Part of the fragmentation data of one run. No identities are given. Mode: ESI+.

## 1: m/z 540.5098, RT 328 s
523.4277=58
523.3809=25
264.2661=12
133.0849=6
100.1164=7
59.0624=100

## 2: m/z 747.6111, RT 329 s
747.6036=60
689.5569=100
184.0730=38

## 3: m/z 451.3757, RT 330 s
451.3825=100
409.3335=30
391.3242=11
373.3133=14
352.3579=33
335.2652=9
321.2394=11
307.2337=8
293.2090=10
279.1935=10
265.1815=9
219.1330=10
177.0902=12
165.0921=18

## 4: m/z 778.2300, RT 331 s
778.2310=100
774.5374=8
743.1933=9
720.5825=17
719.5558=7
447.1199=11
431.0720=7
373.1038=19
371.1042=14
357.0663=13
356.0729=11
343.0161=9
281.0446=8
184.0718=28

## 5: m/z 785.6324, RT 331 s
727.5729=100
310.3075=6
184.0725=25

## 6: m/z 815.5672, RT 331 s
815.5626=100
798.5310=12
757.5422=68
756.5497=9
756.4686=8
741.5559=4
728.5700=6
728.5490=4
626.5165=12
599.5085=4
233.1913=17
219.1745=41
185.0776=6
184.0725=20

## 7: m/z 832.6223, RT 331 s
774.5630=100
750.5659=3
731.5477=3
687.4865=6
647.4529=10
563.3587=4
184.0732=24

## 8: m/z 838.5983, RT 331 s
838.6013=33
780.5508=100
753.5193=7
184.0724=11

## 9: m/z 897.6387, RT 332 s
880.6316=100
853.5415=41
837.5125=19
753.5236=15
679.3177=14
679.2924=14
637.5007=13
636.4925=19
556.5416=33
556.5247=47
507.2593=13
461.1315=24
283.0218=30
114.0930=17

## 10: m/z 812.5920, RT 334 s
812.5942=80
794.6007=15
754.5337=100
752.4926=3
693.4349=4
627.5233=8
576.5012=4
184.0733=24

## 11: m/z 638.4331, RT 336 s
638.4291=100
621.3066=50
565.2437=8
551.3208=2
509.1861=8
453.1203=3
335.1758=2
223.0518=2
88.1138=21
88.0782=2

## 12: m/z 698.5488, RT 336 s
681.4496=10
680.5452=100
653.4432=5
639.4602=3
536.4996=4
518.4913=41
500.4963=7
500.4774=7
488.4809=4
280.2600=3
262.2545=44

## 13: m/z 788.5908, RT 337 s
788.5956=52
730.5358=100
701.5516=5
184.0729=18

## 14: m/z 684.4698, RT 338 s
667.4558=100
643.2936=19
624.3156=3
547.3661=6
533.3835=7
119.0851=20

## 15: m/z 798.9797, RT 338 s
391.2818=47
219.1776=9
184.0711=100

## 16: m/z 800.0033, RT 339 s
800.0129=64
796.5365=5
784.5411=18
779.5355=5
770.0557=4
769.0162=9
740.4830=18
672.9206=8
614.5459=4
614.5119=12
219.1710=67
184.0733=100
124.9964=4

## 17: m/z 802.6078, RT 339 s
785.5275=44
743.4612=5
729.4641=9
619.4695=5
220.1775=69
219.1740=100
203.1436=5

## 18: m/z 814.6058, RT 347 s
814.6052=21
756.5517=100
184.0723=13

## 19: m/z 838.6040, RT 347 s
838.6044=20
780.5533=100
184.0732=11

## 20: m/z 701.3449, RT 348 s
683.5767=11
550.4067=10
184.0734=100

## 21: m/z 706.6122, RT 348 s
688.5697=5
187.0809=6
186.0777=39
185.0764=48
184.0732=100

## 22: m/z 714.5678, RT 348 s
714.5585=37
704.5770=4
703.5718=100
666.4817=33
573.4849=13
542.4917=14
184.0727=31

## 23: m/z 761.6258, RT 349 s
761.6204=17
703.5735=100
184.0736=26

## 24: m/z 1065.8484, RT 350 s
1065.8441=44
725.5561=61
703.5751=100
666.4826=10
184.0725=14

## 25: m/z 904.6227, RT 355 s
887.5612=16
627.5328=100
341.3044=5

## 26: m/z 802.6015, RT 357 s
785.5280=5
744.5538=100
743.4594=21
619.4694=20
220.1778=9
219.1742=23
184.0730=18

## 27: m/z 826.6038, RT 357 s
826.5933=100
823.9661=1
808.5883=1
796.5433=1
782.5682=1
768.5535=14
767.4569=2
739.4541=1
643.4680=2
627.5375=2
457.2115=1
184.0733=15

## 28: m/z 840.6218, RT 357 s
840.6146=27
782.5681=100
184.0730=12

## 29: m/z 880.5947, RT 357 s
880.5853=51
863.5652=15
603.5327=100
184.0726=3

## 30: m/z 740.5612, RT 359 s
740.5526=100
729.5881=6
692.4941=3
681.5027=4
599.5020=50
568.5058=2
557.5081=2
184.0734=12

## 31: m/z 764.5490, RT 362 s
764.5464=100
706.5853=5
706.5380=3
623.5024=43
579.5360=2
339.2917=2
337.2762=1
184.0735=14

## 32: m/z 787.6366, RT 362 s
729.5912=100
727.5734=10
184.0734=39

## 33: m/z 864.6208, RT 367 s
864.6209=17
806.5669=100
184.0734=10

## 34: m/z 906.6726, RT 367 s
889.5761=17
807.5681=64
806.5666=28
629.5480=100
184.0728=6

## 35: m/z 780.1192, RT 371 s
760.5759=49
759.5731=100
758.5657=68
721.4757=15
597.4861=10
185.0763=8
184.0729=62

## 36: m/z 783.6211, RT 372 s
781.0701=10
185.0755=41
184.0729=100
125.0002=8
86.0979=3

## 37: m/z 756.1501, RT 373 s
575.5046=4
185.0758=7
184.0737=100

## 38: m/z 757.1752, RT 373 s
186.0779=5
185.0834=6
185.0733=9
184.0732=100

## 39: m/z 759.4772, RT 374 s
757.1478=16
497.3430=4
496.3388=3
185.0750=34
184.9616=5
184.8558=3
184.0727=100
125.0003=10
86.0982=4

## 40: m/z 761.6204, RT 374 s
759.1473=5
187.0803=6
186.0777=38
185.0763=50
184.0733=100
124.9998=4

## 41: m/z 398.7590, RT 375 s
398.7563=21
319.1942=100
295.1899=5

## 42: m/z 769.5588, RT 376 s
758.5687=13
752.5503=8
580.5366=100
579.5339=12
184.0731=4

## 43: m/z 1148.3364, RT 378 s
1148.3287=57
809.6014=10
780.5497=100
759.5543=4
758.5668=70
721.4904=8
721.4573=5
184.0725=8

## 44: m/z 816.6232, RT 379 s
758.5679=100
184.0733=20

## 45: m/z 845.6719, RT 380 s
807.5667=3
787.5904=21
786.5958=3
758.5680=100
746.5623=8
184.0728=14

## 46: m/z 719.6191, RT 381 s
578.5109=100
577.5099=22
576.5043=27
575.5046=6
186.0787=3
185.0763=7
184.0732=91

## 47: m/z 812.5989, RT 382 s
812.6018=100
809.9828=1
753.4768=2
627.5354=14
341.3037=1
186.0773=2
185.0759=2
184.0735=11

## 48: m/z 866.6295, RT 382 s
866.6309=22
808.5828=100
184.0731=11

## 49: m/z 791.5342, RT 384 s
650.5214=70
649.5150=5
606.5531=99
605.5502=12
185.0761=14
184.0735=100

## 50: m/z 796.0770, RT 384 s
796.0721=22
794.0342=3
786.5885=4
785.5840=84
784.5829=93
748.4977=9
747.4896=15
624.5045=9
623.5003=12
184.0737=100

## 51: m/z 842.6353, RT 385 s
842.6324=23
784.5834=100
184.0736=12

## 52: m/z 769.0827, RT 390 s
753.5844=12
731.6068=9
627.5228=9
186.0770=9
185.0758=24
184.0729=100
124.9995=4

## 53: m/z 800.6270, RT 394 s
742.5729=100
184.0729=18

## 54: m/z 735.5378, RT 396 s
733.2198=5
185.0761=30
184.0727=100
124.9996=5

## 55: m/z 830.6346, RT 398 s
772.6140=17
772.5792=100
771.4761=27
757.6385=5
743.5701=29
742.5688=6
653.4744=6
647.5014=18
504.3365=5
466.3541=8
323.2687=3
185.0786=8
184.0718=84

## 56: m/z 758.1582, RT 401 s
184.0730=100

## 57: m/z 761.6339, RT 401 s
759.1560=17
497.3421=4
185.0749=39
184.9611=5
184.8561=3
184.0725=100
125.0001=11
86.0982=5

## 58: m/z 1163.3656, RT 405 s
808.5787=37
787.6052=15
787.5611=15
786.5995=25
783.5726=61
782.5846=28
782.5625=54
770.6142=14
770.5822=16
761.6044=21
761.5709=18
760.5848=100
758.5670=17
184.0745=25

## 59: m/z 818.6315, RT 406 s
810.5966=18
760.5831=100
184.0735=67

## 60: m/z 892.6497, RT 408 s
834.5895=100
832.5637=8
832.5031=13
810.5891=18
793.5807=16
793.5505=43
792.5656=16
792.5464=7
761.5853=16
652.5427=48
651.5394=15
526.3315=21
506.3613=14
184.0730=21

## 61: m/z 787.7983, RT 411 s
785.0903=17
525.3734=5
185.0747=36
184.9603=5
184.8559=4
184.0722=100
124.9997=11
86.0981=5

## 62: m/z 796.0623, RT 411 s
788.6048=46
787.6008=100
786.6010=59
654.5493=4
607.5677=6
185.0765=4
184.0730=37

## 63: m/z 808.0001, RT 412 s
788.6022=43
787.6046=100
786.5995=84
749.5071=21
625.5156=11
185.0765=7
184.0732=67

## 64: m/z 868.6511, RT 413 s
868.6461=23
810.5995=100
769.5555=5
628.5410=3
184.0739=11

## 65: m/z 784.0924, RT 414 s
185.0759=8
184.0730=100

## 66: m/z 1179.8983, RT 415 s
1179.9093=6
808.5763=5
787.6061=47
786.5984=100
184.0729=7

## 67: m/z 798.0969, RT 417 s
787.6034=26
786.5983=28
750.5144=4
749.5102=5
625.5156=3
185.0759=6
184.0732=100
124.9997=4

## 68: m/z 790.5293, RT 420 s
790.5317=100
788.0819=3
774.5927=3
747.4982=22
732.5540=3
731.4986=9
649.5173=37
627.5342=7
605.5496=53
604.5399=5
187.0790=3
186.0786=11
185.0765=15
184.0734=35

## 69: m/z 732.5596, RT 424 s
672.4852=5
591.5349=100
184.0731=68

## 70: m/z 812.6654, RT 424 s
810.0201=17
524.3703=7
184.0728=100
125.0001=9
86.0983=4

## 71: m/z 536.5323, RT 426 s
536.5312=100
518.5221=8
506.5180=2
284.2854=3
283.2828=4
282.2791=2
266.2747=17
265.2716=37
264.2679=21
254.2758=1
253.2709=3
252.2680=2

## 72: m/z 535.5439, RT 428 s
517.5195=32
505.5209=9
283.2828=14
282.2814=15
265.2712=98
264.2675=100
253.2714=13
252.2705=12

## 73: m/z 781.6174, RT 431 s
781.6139=100
722.5429=21
640.5712=3
612.5450=1
598.5509=11
492.3452=2
184.0734=1

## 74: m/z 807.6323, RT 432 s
807.6297=100
796.6149=1
748.5577=20
720.5508=4
624.5660=11
579.5325=7
184.0736=4

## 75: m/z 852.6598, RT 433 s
794.6022=100
793.5487=4
792.5062=14
765.6063=8
753.5611=79
752.5551=12
612.5435=10
611.5398=3
393.2986=6
392.2909=9
362.2795=10
361.2748=11
185.0769=3
184.0722=29

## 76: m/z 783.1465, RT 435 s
780.6074=5
723.5075=6
723.4904=3
642.5543=28
641.5513=11
641.5194=7
600.5072=6
599.5685=5
472.2690=4
429.2508=3
185.0792=9
184.0736=100
125.0029=4

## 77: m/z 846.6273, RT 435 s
788.6151=100
184.0741=18

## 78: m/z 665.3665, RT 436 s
665.3699=52
623.3269=100
605.3151=29
567.2626=68
511.2025=9
503.2989=4
493.1924=4
361.0980=4
335.1769=8
279.1154=6
271.2065=8
259.0738=7
241.0592=5
215.1419=12

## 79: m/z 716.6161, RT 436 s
716.6132=100
714.3274=5
575.5577=3
575.5384=4
575.5039=9
507.3597=4
506.3519=7
414.2896=4
378.2744=12
339.2882=31
327.2893=4
321.2091=7
280.2950=3
100.1130=27

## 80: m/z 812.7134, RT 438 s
810.0704=9
794.6588=20
185.0755=40
184.0729=100
125.0006=7

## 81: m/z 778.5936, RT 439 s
760.5615=5
637.5541=39
510.2977=7
418.3077=7
392.2921=47
387.2893=100
361.2739=10
307.3000=4

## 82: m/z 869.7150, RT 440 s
869.7166=18
811.6655=100
811.5942=5
184.0734=16

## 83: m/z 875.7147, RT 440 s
817.6409=6
788.6141=100
184.0734=12

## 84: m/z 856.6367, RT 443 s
856.6406=100
798.6304=15
797.6198=1
796.6266=1
739.6220=1
184.0735=12

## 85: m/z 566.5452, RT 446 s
566.5490=26
548.5408=100
530.5269=8
264.2700=23
254.2469=5
236.2375=29

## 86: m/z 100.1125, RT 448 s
100.1146=68
83.0877=79
55.0578=100
53.0427=4

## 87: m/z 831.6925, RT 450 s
831.6854=100
773.6506=24
184.0730=19

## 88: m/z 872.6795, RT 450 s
814.6304=100
184.0732=14

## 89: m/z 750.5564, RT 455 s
750.5543=100
663.4504=4
607.3908=2
551.3276=1
495.2682=1
186.0775=1
185.0756=1
184.0731=4
88.1134=12
88.0765=1

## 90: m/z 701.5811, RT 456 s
683.5992=89
665.5936=14
641.5049=14
641.4807=9
637.5955=14
581.5433=39
439.2879=7
429.3647=17
379.2608=17
305.2236=6
184.0732=90
59.0632=100

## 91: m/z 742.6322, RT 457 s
742.6266=100
707.4898=3
699.4979=4
689.4969=5
683.4792=3
682.4739=4
641.5233=4
641.4901=5
627.5311=7
601.5488=4
601.5220=7
406.3058=4
184.0735=40
100.1140=22

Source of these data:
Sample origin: Homo sapiens
Study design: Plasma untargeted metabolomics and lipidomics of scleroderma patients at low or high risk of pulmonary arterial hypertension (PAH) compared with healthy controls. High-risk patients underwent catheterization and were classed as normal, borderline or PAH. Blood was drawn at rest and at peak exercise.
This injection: clinical group: scleroderma, high risk, normal pulmonary pressures; method: reversed-phase LC-MS, positive mode, QTOF; treatment: peak exercise; material: plasma
Title: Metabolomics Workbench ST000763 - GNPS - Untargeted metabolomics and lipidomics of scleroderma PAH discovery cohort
